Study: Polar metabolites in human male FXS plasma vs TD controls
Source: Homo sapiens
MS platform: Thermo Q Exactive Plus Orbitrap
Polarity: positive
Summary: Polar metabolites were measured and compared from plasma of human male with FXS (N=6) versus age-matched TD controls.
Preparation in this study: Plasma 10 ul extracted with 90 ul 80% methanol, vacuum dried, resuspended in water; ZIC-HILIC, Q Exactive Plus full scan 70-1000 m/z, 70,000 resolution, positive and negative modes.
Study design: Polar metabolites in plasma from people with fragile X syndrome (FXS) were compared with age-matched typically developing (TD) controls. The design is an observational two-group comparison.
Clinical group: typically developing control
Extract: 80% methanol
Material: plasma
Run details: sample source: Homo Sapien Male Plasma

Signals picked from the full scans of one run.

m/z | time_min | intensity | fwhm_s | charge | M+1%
147.117 | 1.90 | 1.8e5 | 16 | - | -
499.379 | 1.90 | 1.8e5 | 11 | - | -
89.730 | 1.90 | 1.6e5 | 8 | - | -
84.061 | 1.90 | 1.6e5 | 10 | - | -
455.373 | 1.90 | 1.5e5 | 11 | - | -
569.476 | 1.90 | 1.2e5 | 9 | - | -
553.409 | 1.90 | 1.1e5 | 7 | - | -
87.622 | 1.90 | 1.0e5 | 16 | - | -
87.511 | 1.93 | 5.0e5 | 16 | - | -
208.169 | 1.93 | 4.7e5 | 11 | - | -
173.132 | 1.93 | 4.5e5 | 11 | - | -
491.372 | 1.93 | 4.2e5 | 14 | 1 | 28
221.153 | 1.93 | 3.7e5 | 21 | - | -
293.190 | 1.93 | 3.5e5 | 11 | - | -
463.341 | 1.93 | 3.5e5 | 14 | 1 | 50
191.143 | 1.93 | 3.5e5 | 13 | - | -
517.388 | 1.93 | 3.3e5 | 14 | - | -
754.538 | 1.93 | 3.2e5 | 10 | 1 | 40
746.603 | 1.93 | 3.0e5 | 18 | - | -
482.384 | 1.93 | 2.9e5 | 13 | 1 | 36
508.399 | 1.93 | 2.9e5 | 7 | - | -
352.320 | 1.93 | 2.6e5 | 13 | - | -
123.117 | 1.93 | 2.4e5 | 20 | - | -
798.597 | 1.93 | 2.2e5 | 13 | 1 | 61
121.101 | 1.93 | 2.0e5 | 23 | - | -
509.383 | 1.93 | 1.9e5 | 13 | - | -
511.399 | 1.93 | 1.7e5 | 13 | - | -
499.268 | 1.93 | 1.5e5 | 10 | - | -
429.336 | 1.93 | 1.4e5 | 10 | - | -
153.091 | 1.93 | 1.4e5 | 13 | - | -
147.080 | 1.93 | 1.2e5 | 18 | - | -
501.284 | 1.93 | 1.1e5 | 10 | - | -
205.158 | 1.93 | 1.1e5 | 13 | - | -
118.065 | 1.95 | 5.0e5 | 20 | - | -
746.566 | 1.95 | 4.1e5 | 14 | 1 | 43
449.312 | 1.95 | 3.3e5 | 10 | - | -
86.950 | 1.95 | 3.2e5 | 14 | - | -
239.164 | 1.95 | 3.1e5 | 11 | - | -
421.317 | 1.95 | 2.8e5 | 10 | - | -
353.195 | 1.95 | 2.7e5 | 14 | - | -
338.341 | 1.95 | 2.7e5 | 10 | - | -
198.185 | 1.95 | 2.4e5 | 13 | - | -
480.368 | 1.95 | 2.4e5 | 11 | - | -
329.232 | 1.95 | 2.2e5 | 9 | - | -
87.398 | 1.95 | 2.1e5 | 20 | - | -
300.198 | 1.95 | 1.9e5 | 8 | - | -
665.245 | 1.95 | 1.9e5 | 17 | - | -
437.326 | 1.95 | 1.9e5 | 10 | - | -
706.537 | 1.95 | 1.8e5 | 16 | - | -
439.341 | 1.95 | 1.8e5 | 13 | - | -
419.315 | 1.95 | 1.5e5 | 13 | - | -
93.070 | 1.95 | 1.4e5 | 18 | - | -
451.341 | 1.95 | 1.3e5 | 10 | - | -
125.096 | 1.95 | 1.2e5 | 18 | - | -
514.446 | 1.95 | 1.1e5 | 16 | - | -
75.100 | 1.95 | 8.9e4 | 7 | - | -
552.425 | 1.95 | 8.8e4 | 10 | - | -
758.626 | 1.97 | 4.0e5 | 17 | - | -
369.351 | 1.97 | 2.8e5 | 43 | - | -
437.373 | 1.97 | 2.7e5 | 14 | - | -
526.410 | 1.97 | 2.6e5 | 13 | - | -
498.378 | 1.97 | 2.2e5 | 11 | - | -
267.195 | 1.97 | 2.2e5 | 13 | - | -
485.383 | 1.97 | 1.8e5 | 13 | - | -
445.331 | 1.97 | 1.8e5 | 14 | - | -
507.367 | 1.97 | 1.7e5 | 14 | - | -
473.362 | 1.97 | 1.6e5 | 17 | - | -
441.357 | 1.97 | 1.6e5 | 11 | - | -
195.138 | 1.97 | 1.6e5 | 24 | - | -
269.226 | 1.97 | 1.5e5 | 14 | - | -
171.138 | 1.97 | 1.5e5 | 18 | - | -
140.011 | 1.97 | 1.4e5 | 18 | - | -
797.527 | 1.97 | 1.4e5 | 21 | - | -
135.080 | 1.97 | 1.4e5 | 14 | - | -
171.101 | 1.97 | 1.3e5 | 21 | - | -
372.319 | 1.97 | 1.2e5 | 13 | - | -
313.237 | 1.97 | 1.2e5 | 14 | - | -
524.394 | 1.97 | 9.8e4 | 8 | - | -
551.393 | 1.97 | 9.7e4 | 14 | - | -
267.122 | 2.00 | 5.0e5 | 10 | - | -
121.065 | 2.00 | 4.8e5 | 10 | - | -
159.065 | 2.00 | 3.6e5 | 7 | - | -
453.369 | 2.00 | 3.5e5 | 10 | - | -
97.065 | 2.00 | 2.2e5 | 23 | - | -
281.102 | 2.00 | 2.1e5 | 6 | - | -
460.269 | 2.00 | 1.5e5 | 7 | - | -
293.211 | 2.00 | 1.5e5 | 14 | - | -
747.607 | 2.00 | 1.4e5 | 14 | - | -
421.331 | 2.00 | 1.3e5 | 14 | - | -
500.394 | 2.00 | 1.1e5 | 10 | - | -
258.242 | 2.02 | 5.0e5 | 10 | - | -
258.115 | 2.02 | 4.4e5 | 10 | - | -
264.195 | 2.02 | 3.7e5 | 10 | - | -
316.211 | 2.02 | 3.4e5 | 10 | - | -
193.159 | 2.02 | 2.8e5 | 21 | - | -
727.574 | 2.02 | 2.4e5 | 14 | - | -
119.086 | 2.02 | 2.4e5 | 26 | - | -
735.572 | 2.02 | 2.3e5 | 21 | - | -
211.169 | 2.02 | 2.2e5 | 18 | - | -
246.185 | 2.02 | 2.1e5 | 7 | - | -
232.136 | 2.02 | 1.9e5 | 7 | - | -
113.060 | 2.02 | 1.8e5 | 14 | - | -
111.081 | 2.02 | 1.6e5 | 23 | - | -
137.096 | 2.02 | 1.5e5 | 17 | - | -
167.106 | 2.02 | 1.2e5 | 17 | - | -
249.185 | 2.05 | 4.4e5 | 17 | 1 | 20
183.078 | 2.05 | 4.2e5 | 7 | - | -
401.159 | 2.05 | 2.7e5 | 11 | - | -
255.159 | 2.05 | 2.3e5 | 9 | - | -
283.117 | 2.05 | 2.1e5 | 11 | - | -
119.049 | 2.05 | 1.9e5 | 10 | - | -
209.059 | 2.05 | 1.9e5 | 9 | - | -
172.169 | 2.05 | 1.9e5 | 6 | - | -
369.169 | 2.05 | 1.9e5 | 9 | - | -
99.044 | 2.05 | 1.2e5 | 16 | - | -
288.159 | 2.05 | 1.2e5 | 7 | - | -
416.315 | 2.05 | 1.1e5 | 9 | - | -
312.159 | 2.07 | 4.4e5 | 11 | - | -
673.527 | 2.07 | 3.3e5 | 11 | 1 | 37
442.161 | 2.07 | 2.7e5 | 9 | - | -
78.174 | 2.07 | 2.4e5 | 10 | - | -
757.619 | 2.07 | 2.3e5 | 23 | - | -
647.511 | 2.07 | 1.6e5 | 9 | - | -
358.367 | 2.07 | 1.5e5 | 11 | - | -
77.951 | 2.07 | 1.2e5 | 11 | - | -
370.354 | 2.07 | 1.1e5 | 11 | - | -
330.336 | 2.07 | 9.9e4 | 11 | - | -
184.052 | 2.09 | 4.4e5 | 10 | - | -
218.121 | 2.09 | 3.2e5 | 9 | - | -
518.493 | 2.09 | 3.2e5 | 20 | 1 | 42
526.292 | 2.09 | 2.7e5 | 10 | - | -
492.477 | 2.09 | 2.5e5 | 18 | - | -
546.524 | 2.09 | 1.5e5 | 14 | - | -
332.279 | 2.09 | 1.5e5 | 10 | - | -
214.180 | 2.09 | 1.5e5 | 9 | - | -
331.204 | 2.09 | 1.3e5 | 6 | - | -
78.286 | 2.09 | 1.1e5 | 11 | - | -
141.091 | 2.09 | 1.1e5 | 16 | - | -
774.562 | 2.09 | 1.0e5 | 17 | - | -
464.282 | 2.12 | 3.2e5 | 11 | 1 | 43
428.373 | 2.12 | 2.7e5 | 9 | - | -
786.658 | 2.12 | 2.4e5 | 20 | - | -
218.154 | 2.12 | 2.1e5 | 9 | - | -
550.387 | 2.12 | 2.0e5 | 11 | - | -
254.211 | 2.12 | 1.4e5 | 9 | - | -
506.492 | 2.12 | 1.4e5 | 14 | - | -
125.082 | 2.12 | 1.3e5 | 14 | - | -
225.196 | 2.12 | 1.1e5 | 7 | - | -
186.049 | 2.12 | 1.0e5 | 7 | - | -
150.077 | 2.12 | 9.4e4 | 9 | - | -
570.356 | 2.14 | 3.1e5 | 13 | 1 | 41
548.371 | 2.14 | 2.5e5 | 10 | - | -
500.304 | 2.14 | 1.9e5 | 10 | - | -
115.075 | 2.14 | 1.6e5 | 26 | - | -
572.370 | 2.14 | 9.4e4 | 10 | - | -
508.376 | 2.16 | 4.4e5 | 11 | - | -
454.292 | 2.16 | 3.3e5 | 11 | - | -
398.326 | 2.16 | 2.5e5 | 11 | - | -
130.084 | 2.16 | 1.3e5 | 16 | - | -
169.086 | 2.16 | 1.2e5 | 18 | - | -
193.122 | 2.16 | 1.1e5 | 10 | - | -
752.559 | 2.16 | 8.4e4 | 10 | - | -
125.000 | 2.19 | 4.4e5 | 27 | - | -
98.984 | 2.19 | 3.7e5 | 27 | - | -
508.340 | 2.19 | 3.1e5 | 13 | - | -
334.295 | 2.19 | 1.1e5 | 9 | - | -
131.162 | 2.19 | 8.7e4 | 17 | - | -
785.649 | 2.21 | 4.7e5 | 28 | - | -
123.081 | 2.21 | 4.6e5 | 20 | - | -
558.295 | 2.21 | 3.3e5 | 14 | - | -
124.084 | 2.21 | 3.1e5 | 11 | - | -
583.254 | 2.21 | 2.6e5 | 16 | - | -
991.671 | 2.21 | 2.3e5 | 6 | - | -
360.201 | 2.21 | 2.2e5 | 10 | - | -
506.359 | 2.21 | 1.9e5 | 16 | - | -
216.195 | 2.21 | 1.7e5 | 6 | - | -
717.589 | 2.21 | 1.5e5 | 27 | - | -
200.047 | 2.21 | 1.5e5 | 9 | - | -
598.316 | 2.21 | 1.3e5 | 11 | - | -
137.059 | 2.21 | 1.2e5 | 14 | - | -
787.664 | 2.24 | 3.0e5 | 24 | - | -
574.317 | 2.24 | 3.0e5 | 13 | - | -
759.633 | 2.24 | 2.7e5 | 34 | - | -
230.247 | 2.24 | 2.5e5 | 11 | - | -
124.076 | 2.24 | 9.1e4 | 6 | - | -
455.295 | 2.24 | 8.9e4 | 11 | - | -
371.326 | 2.24 | 8.1e4 | 7 | - | -
478.328 | 2.26 | 2.6e5 | 13 | - | -
476.306 | 2.26 | 2.6e5 | 7 | - | -
799.668 | 2.26 | 2.5e5 | 26 | - | -
562.326 | 2.26 | 1.4e5 | 13 | - | -
222.116 | 2.26 | 1.2e5 | 20 | - | -
178.118 | 2.26 | 9.1e4 | 9 | - | -
271.177 | 2.26 | 8.3e4 | 6 | - | -
333.144 | 2.28 | 4.2e5 | 11 | - | -
584.262 | 2.28 | 3.8e5 | 13 | - | -
190.089 | 2.28 | 3.6e5 | 7 | - | -
180.174 | 2.28 | 3.0e5 | 9 | - | -
198.185 | 2.28 | 2.9e5 | 9 | - | -
372.310 | 2.28 | 2.4e5 | 11 | - | -
301.284 | 2.28 | 2.0e5 | 9 | - | -
630.617 | 2.28 | 1.7e5 | 24 | - | -
366.336 | 2.28 | 1.6e5 | 16 | - | -
272.258 | 2.28 | 1.5e5 | 11 | - | -
163.148 | 2.28 | 1.3e5 | 6 | - | -
801.682 | 2.28 | 1.2e5 | 26 | - | -
274.274 | 2.28 | 1.2e5 | 9 | - | -
400.244 | 2.28 | 1.1e5 | 66 | - | -
490.207 | 2.31 | 4.9e5 | 10 | - | -
388.253 | 2.31 | 4.0e5 | 9 | - | -
417.154 | 2.31 | 3.0e5 | 7 | - | -
366.263 | 2.31 | 3.0e5 | 7 | - | -
208.169 | 2.31 | 2.5e5 | 7 | - | -
467.347 | 2.31 | 2.2e5 | 9 | - | -
304.248 | 2.31 | 2.0e5 | 9 | - | -
211.144 | 2.31 | 2.0e5 | 10 | - | -
358.294 | 2.31 | 1.6e5 | 7 | - | -
257.107 | 2.31 | 1.6e5 | 10 | - | -
186.049 | 2.31 | 1.5e5 | 13 | - | -
538.350 | 2.31 | 1.4e5 | 9 | - | -
330.246 | 2.31 | 1.3e5 | 7 | - | -
129.055 | 2.31 | 7.2e4 | 13 | - | -
343.295 | 2.33 | 3.9e5 | 7 | - | -
495.379 | 2.33 | 3.3e5 | 9 | - | -
472.303 | 2.33 | 2.2e5 | 9 | - | -
540.365 | 2.33 | 2.2e5 | 13 | - | -
815.694 | 2.33 | 1.9e5 | 23 | - | -
788.670 | 2.33 | 1.7e5 | 27 | - | -
131.073 | 2.33 | 1.6e5 | 11 | - | -
434.180 | 2.33 | 1.5e5 | 7 | - | -
168.039 | 2.33 | 1.3e5 | 9 | - | -
633.254 | 2.33 | 1.3e5 | 7 | - | -
78.175 | 2.33 | 1.2e5 | 9 | - | -
327.201 | 2.33 | 1.2e5 | 9 | - | -
383.217 | 2.33 | 1.1e5 | 79 | - | -
107.086 | 2.33 | 9.3e4 | 16 | - | -
340.248 | 2.35 | 5.1e5 | 9 | - | -
166.042 | 2.35 | 4.0e5 | 11 | - | -
287.232 | 2.35 | 2.3e5 | 9 | - | -
256.121 | 2.35 | 1.9e5 | 10 | - | -
342.336 | 2.35 | 1.9e5 | 21 | - | -
120.081 | 2.35 | 1.3e5 | 10 | - | -
370.354 | 2.35 | 7.8e4 | 10 | - | -
212.164 | 2.38 | 4.8e5 | 9 | - | -
344.227 | 2.38 | 4.5e5 | 10 | - | -
330.263 | 2.38 | 3.7e5 | 9 | - | -
458.347 | 2.38 | 3.6e5 | 7 | - | -
456.331 | 2.38 | 3.0e5 | 7 | - | -
221.170 | 2.38 | 2.9e5 | 9 | - | -
197.128 | 2.38 | 2.9e5 | 7 | - | -
180.102 | 2.38 | 2.8e5 | 14 | - | -
245.186 | 2.38 | 2.3e5 | 7 | - | -
156.138 | 2.38 | 2.1e5 | 10 | - | -
352.165 | 2.38 | 2.1e5 | 10 | - | -
135.117 | 2.38 | 1.2e5 | 9 | - | -
628.602 | 2.38 | 9.6e4 | 24 | - | -
205.097 | 2.38 | 9.3e4 | 37 | - | -
198.112 | 2.38 | 8.4e4 | 13 | - | -
363.216 | 2.38 | 7.6e4 | 10 | - | -
300.200 | 2.40 | 3.5e5 | 7 | - | -
283.175 | 2.40 | 3.5e5 | 7 | - | -
526.264 | 2.40 | 3.4e5 | 7 | - | -
476.191 | 2.40 | 3.1e5 | 7 | - | -
386.289 | 2.40 | 3.0e5 | 9 | - | -
257.149 | 2.40 | 3.0e5 | 9 | - | -
184.060 | 2.40 | 2.7e5 | 9 | - | -
306.263 | 2.40 | 2.5e5 | 9 | - | -
388.305 | 2.40 | 2.5e5 | 10 | - | -
176.074 | 2.40 | 1.5e5 | 6 | - | -
591.316 | 2.40 | 1.4e5 | 9 | - | -
313.175 | 2.40 | 1.1e5 | 20 | - | -
231.170 | 2.40 | 1.1e5 | 9 | - | -
172.133 | 2.40 | 1.0e5 | 39 | - | -
725.556 | 2.40 | 8.1e4 | 10 | - | -
280.121 | 2.40 | 7.7e4 | 21 | - | -
194.081 | 2.42 | 4.3e5 | 6 | - | -
380.255 | 2.42 | 4.1e5 | 7 | - | -
418.162 | 2.42 | 3.6e5 | 7 | - | -
358.258 | 2.42 | 3.6e5 | 6 | - | -
258.125 | 2.42 | 3.5e5 | 23 | - | -
453.343 | 2.42 | 3.1e5 | 7 | - | -
360.274 | 2.42 | 3.0e5 | 4 | - | -
340.259 | 2.42 | 2.9e5 | 9 | - | -
340.079 | 2.42 | 2.7e5 | 10 | - | -
601.265 | 2.42 | 2.5e5 | 6 | - | -
430.294 | 2.42 | 2.3e5 | 7 | - | -
448.305 | 2.42 | 2.2e5 | 6 | - | -
198.149 | 2.42 | 2.0e5 | 10 | - | -
192.159 | 2.42 | 1.6e5 | 9 | - | -
211.180 | 2.42 | 1.5e5 | 96 | - | -
214.180 | 2.42 | 1.5e5 | 10 | - | -
222.112 | 2.42 | 1.5e5 | 14 | - | -
617.260 | 2.42 | 1.4e5 | 6 | - | -
209.128 | 2.42 | 1.3e5 | 20 | - | -
210.112 | 2.42 | 1.0e5 | 47 | - | -
356.242 | 2.42 | 8.8e4 | 6 | - | -
182.117 | 2.42 | 7.2e4 | 10 | - | -
300.216 | 2.45 | 2.9e5 | 7 | - | -
245.149 | 2.45 | 1.9e5 | 6 | - | -
402.212 | 2.45 | 1.5e5 | 6 | - | -
158.117 | 2.45 | 1.4e5 | 16 | - | -
140.107 | 2.45 | 1.2e5 | 13 | - | -
133.086 | 2.45 | 1.2e5 | 24 | - | -
336.216 | 2.45 | 1.1e5 | 6 | - | -
186.112 | 2.45 | 9.6e4 | 11 | - | -
189.113 | 2.45 | 8.4e4 | 17 | - | -
332.243 | 2.47 | 4.9e5 | 9 | - | -
126.091 | 2.47 | 4.7e5 | 17 | - | -
125.107 | 2.47 | 2.4e5 | 21 | - | -
330.227 | 2.47 | 1.2e5 | 17 | - | -
177.102 | 2.47 | 7.2e4 | 16 | - | -
521.512 | 2.50 | 3.7e5 | 47 | - | -
796.524 | 2.50 | 3.5e5 | 54 | - | -
204.138 | 2.50 | 2.0e5 | 39 | - | -
824.555 | 2.50 | 1.3e5 | 31 | - | -
602.586 | 2.50 | 1.3e5 | 37 | - | -
156.102 | 2.50 | 1.0e5 | 42 | - | -
144.102 | 2.52 | 3.6e5 | 20 | - | -
190.107 | 2.52 | 2.5e5 | 135 | - | -
278.247 | 2.52 | 1.2e5 | 20 | - | -
548.540 | 2.52 | 1.2e5 | 39 | - | -
143.118 | 2.52 | 1.1e5 | 33 | - | -
604.602 | 2.52 | 1.0e5 | 53 | - | -
182.084 | 2.52 | 8.3e4 | 19 | - | -
274.273 | 2.52 | 6.3e4 | 16 | - | -
177.095 | 2.52 | 5.7e4 | 26 | - | -
110.060 | 2.54 | 2.9e5 | 17 | - | -
274.201 | 2.54 | 1.6e5 | 14 | - | -
155.118 | 2.54 | 1.6e5 | 149 | - | -
163.112 | 2.54 | 9.9e4 | 34 | - | -
190.053 | 2.54 | 9.6e4 | 23 | - | -
798.535 | 2.54 | 8.2e4 | 26 | - | -
87.100 | 2.57 | 2.2e5 | 40 | - | -
272.185 | 2.57 | 1.7e5 | 39 | - | -
96.081 | 2.57 | 1.2e5 | 11 | - | -
333.168 | 2.57 | 1.0e5 | 43 | - | -
213.159 | 2.57 | 9.7e4 | 139 | - | -
71.073 | 2.57 | 9.3e4 | 29 | - | -
216.066 | 2.57 | 8.8e4 | 23 | - | -
116.143 | 2.57 | 8.5e4 | 65 | - | -
147.055 | 2.57 | 5.8e4 | 11 | - | -
192.138 | 2.59 | 3.8e5 | 32 | - | -
89.108 | 2.59 | 9.6e4 | 121 | - | -
149.128 | 2.59 | 9.4e4 | 72 | - | -
142.123 | 2.59 | 8.6e4 | 10 | - | -
146.060 | 2.59 | 8.5e4 | 14 | - | -
632.632 | 2.59 | 6.8e4 | 16 | - | -
181.026 | 2.62 | 1.1e5 | 9 | - | -
87.056 | 2.62 | 7.7e4 | 27 | - | -
242.284 | 2.62 | 6.8e4 | 10 | - | -
227.175 | 2.64 | 2.5e5 | 20 | - | -
154.086 | 2.64 | 1.3e5 | 82 | - | -
119.085 | 2.64 | 9.6e4 | 19 | - | -
179.119 | 2.64 | 9.2e4 | 19 | - | -
122.086 | 2.64 | 6.5e4 | 16 | - | -
178.129 | 2.66 | 1.2e5 | 13 | - | -
546.487 | 2.66 | 1.1e5 | 101 | - | -
118.123 | 2.66 | 9.6e4 | 129 | - | -
140.070 | 2.66 | 7.6e4 | 9 | - | -
164.067 | 2.66 | 7.1e4 | 24 | - | -
212.084 | 2.66 | 6.4e4 | 22 | - | -
208.133 | 2.66 | 5.6e4 | 9 | - | -
212.118 | 2.69 | 3.5e5 | 86 | - | -
150.077 | 2.69 | 3.4e5 | 60 | - | -
169.097 | 2.69 | 2.6e5 | 131 | - | -
138.091 | 2.69 | 2.3e5 | 16 | - | -
118.091 | 2.69 | 8.5e4 | 16 | - | -
193.154 | 2.69 | 5.8e4 | 10 | - | -
100.051 | 2.69 | 5.8e4 | 16 | - | -
178.114 | 2.74 | 1.4e5 | 20 | - | -
207.017 | 2.74 | 8.9e4 | 98 | - | -
246.206 | 2.74 | 8.7e4 | 13 | - | -
372.318 | 2.76 | 1.5e5 | 185 | - | -
203.054 | 2.76 | 8.1e4 | 13 | - | -
111.044 | 2.76 | 6.7e4 | 10 | - | -
108.081 | 2.76 | 4.8e4 | 12 | - | -
89.060 | 2.78 | 1.6e5 | 17 | - | -
119.085 | 2.78 | 9.8e4 | 26 | - | -
145.108 | 2.78 | 6.8e4 | 19 | - | -
168.123 | 2.78 | 6.7e4 | 13 | - | -
178.098 | 2.78 | 6.4e4 | 7 | - | -
222.123 | 2.78 | 5.0e4 | 7 | - | -
183.113 | 2.81 | 1.5e5 | 63 | - | -
174.055 | 2.81 | 7.2e4 | 12 | - | -
140.070 | 2.81 | 7.1e4 | 9 | - | -
328.295 | 2.81 | 6.2e4 | 12 | - | -
166.032 | 2.81 | 5.6e4 | 14 | - | -
249.144 | 2.81 | 5.5e4 | 26 | - | -
118.091 | 2.83 | 8.3e4 | 7 | - | -
200.058 | 2.83 | 8.2e4 | 29 | - | -
269.100 | 2.85 | 8.5e4 | 122 | - | -
119.118 | 2.85 | 5.2e4 | 14 | - | -
215.157 | 2.85 | 4.7e4 | 10 | - | -
134.071 | 2.85 | 4.7e4 | 9 | - | -
206.139 | 2.88 | 8.5e4 | 20 | - | -
236.073 | 2.88 | 6.1e4 | 13 | - | -
82.066 | 2.88 | 5.5e4 | 43 | - | -
186.112 | 2.88 | 5.1e4 | 20 | - | -
133.079 | 2.88 | 4.6e4 | 10 | - | -
284.185 | 2.90 | 1.1e5 | 37 | - | -
